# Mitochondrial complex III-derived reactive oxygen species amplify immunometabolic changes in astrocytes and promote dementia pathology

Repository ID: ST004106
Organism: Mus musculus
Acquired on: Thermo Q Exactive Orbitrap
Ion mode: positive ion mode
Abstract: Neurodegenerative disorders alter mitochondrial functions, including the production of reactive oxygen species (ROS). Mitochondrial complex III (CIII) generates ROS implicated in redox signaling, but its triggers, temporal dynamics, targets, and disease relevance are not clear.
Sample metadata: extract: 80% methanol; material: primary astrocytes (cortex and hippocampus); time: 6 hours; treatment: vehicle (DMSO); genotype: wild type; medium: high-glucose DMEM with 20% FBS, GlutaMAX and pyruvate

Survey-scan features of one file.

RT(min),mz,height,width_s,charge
1.82,448.362,1.1e5,12,-
1.82,752.518,1.1e5,11,-
1.82,481.157,9.1e4,13,-
1.82,399.250,9.0e4,12,-
1.82,840.619,8.7e4,12,1
1.82,866.633,8.0e4,10,-
1.82,880.582,7.4e4,10,-
1.82,764.555,6.9e4,12,-
1.82,81.169,6.7e4,10,-
1.82,190.071,6.5e4,12,-
1.82,508.311,6.4e4,12,-
1.82,790.608,6.2e4,10,-
1.82,791.572,6.1e4,10,-
1.82,680.520,6.0e4,10,-
1.82,822.633,5.6e4,10,-
1.82,89.729,5.2e4,5,-
1.84,729.588,2.6e5,15,1
1.84,689.558,1.7e5,15,-
1.84,694.536,8.0e4,13,-
1.84,627.533,7.5e4,13,-
1.84,810.524,7.4e4,12,-
1.84,719.574,6.0e4,10,-
1.84,887.560,5.4e4,15,-
1.84,811.665,5.0e4,8,-
1.84,772.547,4.3e4,7,-
1.84,78.503,3.8e4,5,-
1.86,460.268,1.6e5,13,1
1.86,678.505,1.2e5,13,-
1.86,813.681,9.9e4,12,1
1.86,486.305,9.6e4,13,-
1.86,837.545,9.3e4,16,-
1.86,818.635,8.1e4,12,-
1.86,172.133,7.9e4,40,-
1.86,876.556,7.6e4,13,1
1.86,440.280,6.4e4,17,-
1.86,78.173,5.8e4,12,-
1.86,390.111,4.0e4,8,-
1.86,406.137,3.8e4,8,-
1.86,712.526,3.8e4,10,-
1.88,731.604,2.3e5,13,-
